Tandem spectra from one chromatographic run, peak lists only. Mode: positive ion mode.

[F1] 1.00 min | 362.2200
strong (>30%): 344.1726 345.1642
medium (5-30%): 122.9917 139.0171 157.0265 171.1450 195.1407 232.1307 267.1570 285.2766 288.2455 299.1009 302.1637 317.2238 319.0048 320.9692 327.1500 331.1479 335.2589
weak (<5%): 99.0886 113.0619 243.2537

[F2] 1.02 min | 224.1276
strong (>30%): 165.0863 178.0470 206.1694
medium (5-30%): 128.1009 132.0657 164.1933 183.1193 196.1409 197.0009 207.1791 208.1075
weak (<5%): 125.1167 138.1457 162.1242 180.9612 181.8197 188.2369 189.1848

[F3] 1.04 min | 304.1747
strong (>30%): 287.2250
medium (5-30%): 99.0565 113.1259 153.0252 169.1076 185.0678 205.1143 229.2130 230.1854 258.1825 259.2023 259.9546 263.1043 269.3136 286.2363
weak (<5%): 136.9661 207.2083 214.9676 243.0014 243.9182 261.3108

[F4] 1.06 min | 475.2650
strong (>30%): 377.0942 414.9850 439.9855 457.3107 458.3344
medium (5-30%): 260.1397 265.2419 283.2562 345.1685 395.0235 398.2241 401.3699 413.1543 415.9537 417.1859 419.0934 427.3153 431.1440 432.2408 445.1996 466.4015 467.1874

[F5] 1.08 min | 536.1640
strong (>30%): 149.0445 281.0504 299.0610 415.0355
medium (5-30%): 167.0550 221.0839 223.0630 239.0944 326.9644 341.0168 344.9756 359.0275
weak (<5%): 147.0653 225.0423 355.0689 503.1066

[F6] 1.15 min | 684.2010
strong (>30%): 149.0443 221.0835 225.0420 341.0164 355.0687 359.0271 429.0872
medium (5-30%): 167.0547 223.0621 239.0941 281.0498 285.0086 299.0608 400.9834 418.9920 475.0019
weak (<5%): 147.0652 207.0318 266.9976 295.1029 415.0341 489.0562

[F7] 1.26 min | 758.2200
strong (>30%): 149.0443 221.0834 281.0502 299.0606 341.0165 355.0687 359.0273 415.0351 429.0872
medium (5-30%): 167.0550 225.0423 239.0941 285.0083 295.1031 344.9750 475.0019 503.1049
weak (<5%): 147.0647 207.0303 223.0630 326.9643 400.9798

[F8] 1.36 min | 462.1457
strong (>30%): 446.2475
medium (5-30%): 403.2034 427.2949 445.3403
weak (<5%): 123.1216 255.1699 363.1904 368.0033 375.1833 401.2634 405.2801 419.0639 420.2860 428.3036 434.0885 447.4002

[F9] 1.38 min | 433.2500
strong (>30%): 98.9840
medium (5-30%): 208.9523 210.9494
weak (<5%): 320.9170

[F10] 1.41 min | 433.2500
strong (>30%): 320.8858 322.9011 415.1537
medium (5-30%): 208.9852 210.9661 307.2669 319.0662 321.9805 345.1254 359.2240 373.1926 374.1304 388.2416 388.8589 390.0692 391.9160 398.3103 416.2424
weak (<5%): 300.9615 335.0998 352.0742 397.3620

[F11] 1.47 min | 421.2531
strong (>30%): 403.2159 404.2036
medium (5-30%): 155.0172 172.9387 307.1749 323.2430 331.2867 357.2832 359.2872 360.0154 361.0835 362.3991 363.2173 376.4168 377.2969 378.3389 379.1566
weak (<5%): 159.0958 274.1018 277.2692 375.4170 386.3877

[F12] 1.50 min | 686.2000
strong (>30%): 149.0444 221.0834 225.0423 285.0078 341.0169 342.0163 343.0150 355.0685 356.0705 357.0666 359.0275 360.0271 361.0242 431.0858
medium (5-30%): 227.0385 239.0940 281.0501 299.0612 301.0567 402.9823 429.0882 430.0865

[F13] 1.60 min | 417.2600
strong (>30%): 329.1010 356.9383 372.8531 399.1886 400.2321 401.0799
medium (5-30%): 138.9977 197.1703 287.1154 293.0618 313.1235 315.1320 319.0305 341.2309 343.2298 353.0764 357.9881 359.1545 361.1195 382.2298 385.4224 387.7025

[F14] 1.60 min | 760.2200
strong (>30%): 149.0443 221.0837 225.0420 281.0503 283.0470 299.0606 300.0616 301.0590 341.0166 355.0689 357.0663 359.0264 361.0237 415.0347 417.0339 431.0864
medium (5-30%): 239.0941 282.0513 343.0153 360.0271 416.0337 429.0887

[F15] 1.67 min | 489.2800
strong (>30%): 327.3370 328.3538 401.0929 429.1327 445.3701 471.2122 472.2647 480.8492
medium (5-30%): 283.2852 341.2888 369.2560 371.1635 377.1995 384.3646 404.1471 431.0633 446.0976 447.3497 452.7076 453.6729 454.4983 481.4685

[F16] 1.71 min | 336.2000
strong (>30%): 123.0101 318.2766 319.2687
medium (5-30%): 85.0998 97.0933 125.0439 131.0991 141.1555 233.1139 251.2067 255.2126 273.0927 275.2017 276.2944 277.0839 280.9438 290.3153 292.1502 295.2591 300.2980 301.1531 313.1293

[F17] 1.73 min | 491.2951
strong (>30%): 403.1683 431.1614 455.7216 473.2191 474.1494
medium (5-30%): 165.1537 317.1939 323.1318 337.3454 361.3782 393.1351 401.0499 410.2754 414.1629 417.2632 428.1390 428.9592 432.0047 438.4572 447.0326 461.0095 482.2728

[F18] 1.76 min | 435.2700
strong (>30%): 98.9839
medium (5-30%): 210.9493 212.9450
weak (<5%): 128.8943 174.9740 208.9525 219.2383 244.2882 244.3098 261.0577 305.8400

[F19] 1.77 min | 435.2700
strong (>30%): 320.8712 322.8957 324.9174 417.1963
medium (5-30%): 181.1198 203.2494 210.8784 212.9732 281.2765 315.0603 323.8434 358.8445 372.1300 373.0779 375.1035 376.1568 377.2928 390.9651 394.1279 399.0239 418.2286
weak (<5%): 232.1325

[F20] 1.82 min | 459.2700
strong (>30%): 403.3560 415.1831 441.2324 442.1478
medium (5-30%): 179.1053 211.0648 253.1409 255.1786 269.1556 327.2167 329.2868 371.1732 385.1911 396.4042 397.0874 399.1504 401.0468 414.3442 422.4089 423.7704 443.2061 451.2915

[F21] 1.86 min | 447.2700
strong (>30%): 431.0785
medium (5-30%): 99.0962 141.0628 289.2125 307.1480 387.0907 389.1597 403.1171 429.2545 430.1259 432.0390
weak (<5%): 149.0003 343.0401 352.8842 359.0154 366.2733 388.0383 411.2859 412.1452

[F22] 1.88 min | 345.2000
strong (>30%): 271.2299 327.1979
medium (5-30%): 137.1430 156.1808 183.1709 188.8069 191.1147 217.2379 229.1922 239.1158 248.1985 250.9269 252.8167 257.2191 267.2604 281.2399 285.1700 285.9882 287.1486 301.2066 309.2231 328.1433

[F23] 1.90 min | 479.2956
strong (>30%): 461.3524 462.3311
medium (5-30%): 211.1474 276.1201 309.3534 320.1620 321.2330 333.3735 381.2419 391.2001 395.0936 403.3538 416.1384 417.2079 419.2418 421.2202 422.1711 426.3779 435.1314 436.0338 443.4469 444.2625

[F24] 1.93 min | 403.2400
strong (>30%): 329.2009 343.0902 385.1369 386.2829
medium (5-30%): 152.1037 182.9342 215.2366 253.1303 255.1107 271.1139 283.3011 285.1424 313.0404 315.1822 319.0046 321.0893 326.3117 331.0914 344.0568 349.3652 368.3205 371.2911

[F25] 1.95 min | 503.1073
strong (>30%): 281.0273
medium (5-30%): 221.1353 299.0995 341.1480 405.2268 415.1300 439.2271 443.0916 444.0941 459.0320 468.2821 475.0811 485.1921 486.2899
weak (<5%): 375.2301 409.3199 421.2791 427.4151 429.1201 441.2151 450.2373 481.0808

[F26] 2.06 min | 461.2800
strong (>30%): 255.1026 385.2175 399.0365 403.2081 443.1748 444.2376
medium (5-30%): 257.0677 331.1207 345.2251 367.2859 383.1834 387.3053 401.1753 412.9885 416.2139 417.1450 418.2397 419.0951 425.3101 426.2525 429.3041 452.3882

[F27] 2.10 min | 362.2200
strong (>30%): 345.2027
medium (5-30%): 113.0704 232.1471 285.1094 299.2146 302.1214 317.2209 320.9267 327.1918 343.1998 344.2278
weak (<5%): 93.0294 101.1311 167.2051 169.0525 175.9784 257.1801 303.0737 307.3188 318.1560 347.0905 354.0709

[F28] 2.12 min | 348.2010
strong (>30%): 313.3493 331.2252
medium (5-30%): 96.9880 113.1274 115.1558 125.0907 153.1353 157.1140 167.0335 185.2145 188.7863 263.2196 271.2993 285.1852 288.8798 302.2156 303.2891 331.8613
weak (<5%): 139.0202 230.2061 249.2809 289.8070

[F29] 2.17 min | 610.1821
strong (>30%): 355.0690
medium (5-30%): 149.0444 221.0837 239.0941 281.0502 285.0087 299.0607 400.9836 415.0352 418.9941
weak (<5%): 167.0548 225.0421 266.9983 344.9757

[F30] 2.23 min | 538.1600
strong (>30%): 149.0445 281.0504 283.0476 299.0609 300.0614 301.0580 346.9728 417.0333
medium (5-30%): 147.0651 150.0434 151.0412 167.0548 221.0835 223.0657 225.0429 239.0938 282.0507 328.9623 343.0146 344.9748 345.9759 361.0246

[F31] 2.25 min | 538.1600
strong (>30%): 505.1435 521.2190
medium (5-30%): 281.0909 282.1479 283.1399 520.5269

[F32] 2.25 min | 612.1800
strong (>30%): 355.0689 356.0693 357.0665
medium (5-30%): 149.0445 221.0837 222.0845 223.0800 239.0942 240.0951 241.0911 281.0502 282.0500 283.0476 285.0089 286.0092 287.0061 299.0610 300.0626 301.0582 402.9815 417.0329 420.9928

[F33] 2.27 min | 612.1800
strong (>30%): 355.1004 356.0913 357.1027
medium (5-30%): 281.0707 373.1344 579.1629 595.1744
weak (<5%): 221.1384 223.1272 282.1544 283.1543 357.9932 371.1185 372.0923 491.2306 594.4412

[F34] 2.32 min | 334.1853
strong (>30%): 101.1197 113.1459 115.0551 169.1982 171.1839 316.2506 317.2212
medium (5-30%): 95.1106 99.0258 111.1262 141.1708 149.1440 155.1712 157.1129 185.1812 204.1522 241.2349 257.2968 274.2390 275.1660 291.1468 299.1770

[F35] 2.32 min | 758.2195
strong (>30%): 149.0444 221.0837 281.0501 299.0609 341.0164 355.0688 359.0274 415.0355
medium (5-30%): 167.0552 225.0425 239.0941 285.0091 326.9639 344.9755 429.0875 475.0027
weak (<5%): 147.0661 207.0307 267.0019 295.1037 400.9861 503.0958

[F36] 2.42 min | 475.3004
strong (>30%): 355.2115 377.0108 440.2794 457.2517 458.2698 466.4893
medium (5-30%): 149.0033 253.2229 286.1846 313.3448 343.1645 348.2359 377.9752 387.2119 394.2997 395.1310 414.9679 419.1917 430.2653 431.2350 439.3231 459.3552

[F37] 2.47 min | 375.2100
strong (>30%): 357.1902 358.2281
medium (5-30%): 127.0112 183.1617 197.9569 207.2407 255.0537 261.1996 263.0196 275.1133 277.2311 278.0810 285.1108 287.2024 293.0973 294.9680 298.1695 313.0551 315.0793 329.2343 339.1684 340.2377

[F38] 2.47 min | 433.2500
strong (>30%): 98.9840
medium (5-30%): 208.9518 210.9494
weak (<5%): 174.9317 212.9463 320.9173 322.9160

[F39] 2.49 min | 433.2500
strong (>30%): 320.8769 322.9787 416.3230
medium (5-30%): 99.0359 209.0238 210.9280 275.1567 289.1894 319.0380 321.9848 324.0870 345.0699 415.2098 424.2787
weak (<5%): 183.0741 265.2007 293.2857 320.0385 327.2475 335.1735 370.3533 405.3828

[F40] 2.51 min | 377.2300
strong (>30%): 359.2388
medium (5-30%): 157.1014 247.0120 277.2957 279.0591 289.2280 295.1368 313.3707 315.2785 319.2277 331.0934 333.1428 341.2359 342.1963 345.7169 360.1133 361.1624 369.3513
weak (<5%): 242.1519 261.1396 332.2312 362.3469

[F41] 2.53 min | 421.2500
strong (>30%): 403.2672
medium (5-30%): 301.2675 323.3612 345.3290 375.3128 376.4089 385.3490 404.1760 407.8743 413.3619
weak (<5%): 193.1974 237.1071 278.3271 291.2143 292.9768 327.3665 355.2783 359.2619 361.1347 364.2971 393.2610 398.9344

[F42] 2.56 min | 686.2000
strong (>30%): 149.0442 221.0835 225.0421 239.0939 341.0161 343.0138 355.0679 356.0688 357.0659 359.0268 360.0275 361.0248 431.0848
medium (5-30%): 227.0385 281.0504 285.0091 287.0070 299.0607 342.0165 402.9810 429.0854 430.0853

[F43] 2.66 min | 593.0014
strong (>30%): 575.3385 576.3289
medium (5-30%): 256.1830 358.2294 383.4634 401.1788 423.3427 495.3005 516.3477 529.3179 535.2578 548.5562 549.4342 557.4491 558.4293 562.1692 574.3619 584.2476
weak (<5%): 485.3124 488.4071 540.3898 561.4383

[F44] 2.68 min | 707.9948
strong (>30%): 673.4540 689.4327 690.3876 691.5140
medium (5-30%): 559.4117 610.0527 625.1569 628.3723 635.4901 649.3782 655.4399 662.3599 663.5598 671.2378 672.5950 681.7869 685.3779
weak (<5%): 415.4184 523.5831 577.2488 591.4326 613.5278

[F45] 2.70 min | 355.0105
strong (>30%): 261.0137 337.2026
medium (5-30%): 253.0327 267.1411 295.1918 297.2103 309.0526 310.1437 311.1216 319.1696 323.1366 336.2432 338.2168
weak (<5%): 155.1127 161.9966 255.2437 279.2739 291.1852 292.0846 293.1897 320.2268 327.3540

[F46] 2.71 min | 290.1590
strong (>30%): 169.0855 227.1272 290.1556
medium (5-30%): 101.0594 109.0644 111.0439 127.0750 139.1113 159.0648 167.1062 172.0663 185.1163 201.1119 209.1165 237.1117 255.1212 272.1307 272.1841 273.1312
weak (<5%): 106.0860 116.1066 134.1168

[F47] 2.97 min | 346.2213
strong (>30%): 329.2061
medium (5-30%): 283.2540 295.2559 301.2173 311.1830 328.2504
weak (<5%): 97.0663 108.0229 111.0444 113.0738 123.0550 157.0569 183.1548 239.1297 269.2273 300.2889 338.2278

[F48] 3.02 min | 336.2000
strong (>30%): 301.1916 318.1978 319.1986
medium (5-30%): 97.0478 99.1035 101.0061 111.1291 113.0850 115.0147 123.0880 131.0921 169.0399 173.1339 222.2107 251.1534 269.1451 273.2705 276.2659 285.1263 291.2062 300.2359
weak (<5%): 278.2376

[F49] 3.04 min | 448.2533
strong (>30%): 169.0318 318.1950 413.2263 430.3388 431.2379
medium (5-30%): 97.0791 99.0358 109.0218 111.1053 113.0409 115.0205 123.0471 125.1166 157.1464 187.1180 204.1752 301.1611 371.1036 381.3121 385.2235 397.3040 403.2675

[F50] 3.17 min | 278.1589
strong (>30%): 218.2429 246.1498 260.2172 261.2006
medium (5-30%): 123.0745 124.1055 159.1136 164.1610 171.1652 175.2228 177.0810 196.0926 201.1457 204.1969 215.1731 219.2218 220.2181 222.2192 233.2747 234.1976 243.1253 248.2680

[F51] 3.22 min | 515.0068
strong (>30%): 104.9921 186.9949 268.9978

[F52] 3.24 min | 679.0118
strong (>30%): 186.9949 268.9978
medium (5-30%): 104.9920

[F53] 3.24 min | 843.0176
strong (>30%): 679.0940 761.1417
medium (5-30%): 515.1393 597.1672 678.1528 760.2737

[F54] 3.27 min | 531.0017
strong (>30%): 226.9872
medium (5-30%): 104.9920 123.0413 128.9533 144.9841 181.0818 186.9947 195.0980 241.0013 255.1179 268.9980 325.1600
weak (<5%): 137.0558 193.0855 197.0787 251.1221 267.1183 339.1782 373.2905 383.2001 399.1986 511.4346

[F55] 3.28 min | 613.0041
strong (>30%): 355.0693 356.0689 357.0674 358.0659
medium (5-30%): 123.0416 128.9273 128.9529 149.0449 221.0842 222.0850 239.0952 268.9960 285.0089 286.0115 287.0038 299.0623 300.0585 301.0578 302.0604 363.7852 403.9832 514.9813

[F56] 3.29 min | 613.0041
strong (>30%): 355.1328 356.0938 357.1952 358.0693
medium (5-30%): 221.1633 222.1166 223.1190 283.1336 284.0616 369.2855 372.2111 483.3015 518.1405 554.8766 569.1229 580.3055 595.3611
weak (<5%): 281.0897 309.2552 425.3510 465.3708 553.5172

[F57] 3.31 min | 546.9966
strong (>30%): 459.3008 503.2636 529.4238
medium (5-30%): 133.0987 171.2171 239.1832 265.2797 291.2299 355.3029 415.3709 433.1915 443.3863 465.1893 485.4285 487.0381 489.2549 501.3843 508.6810 511.4745 512.4659 528.3696 530.3589

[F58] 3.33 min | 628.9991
strong (>30%): 497.4116 597.5173 611.4083 620.9631
medium (5-30%): 311.1081 325.2279 350.2499 383.3932 457.1202 475.8145 481.4807 488.5598 499.3690 509.3605 532.0350 541.3723 546.7759 555.5113 569.2864 574.0597 585.1948 612.6685

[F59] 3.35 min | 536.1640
strong (>30%): 149.0445 281.0503 299.0608 415.0352
medium (5-30%): 167.0550 221.0838 223.0628 239.0942 326.9647 341.0165 344.9753 359.0275
weak (<5%): 147.0652 225.0423 355.0694 503.1070

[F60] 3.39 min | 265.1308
strong (>30%): 247.2652
medium (5-30%): 122.1109 141.1530 143.9695 149.0670 163.1743 169.1335 179.2167 191.1403 201.2238 205.1088 207.2284 219.2008 221.1755 223.0134 229.2449
weak (<5%): 121.1275 137.0820 165.2141 187.2103 192.1591 233.0733

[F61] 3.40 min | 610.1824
strong (>30%): 355.0690
medium (5-30%): 149.0445 221.0837 239.0942 266.9984 281.0503 285.0088 299.0609 400.9835 415.0355 418.9947
weak (<5%): 167.0550 225.0428 344.9759

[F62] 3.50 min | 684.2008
strong (>30%): 149.0445 221.0837 341.0166 355.0690 359.0274 429.0876
medium (5-30%): 167.0547 223.0632 225.0423 239.0940 281.0503 285.0088 299.0608 400.9838 418.9934 475.0021
weak (<5%): 128.9525 207.0311 267.0000 295.1033 415.0367

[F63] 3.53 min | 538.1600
strong (>30%): 149.0444 281.0502 283.0474 299.0606 300.0613 301.0578 417.0331
medium (5-30%): 150.0432 151.0411 167.0549 221.0838 223.0643 239.0943 282.0503 343.0148 344.9750 345.9758 346.9727 359.0276 361.0246 415.0340 416.0349

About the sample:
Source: Homo sapiens
Instrument: LTQ Orbitrap Velos
Material: primary lung fibroblasts
Method: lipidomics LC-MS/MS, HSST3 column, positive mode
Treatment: icMERS-CoV infection
Time: 0 h
Data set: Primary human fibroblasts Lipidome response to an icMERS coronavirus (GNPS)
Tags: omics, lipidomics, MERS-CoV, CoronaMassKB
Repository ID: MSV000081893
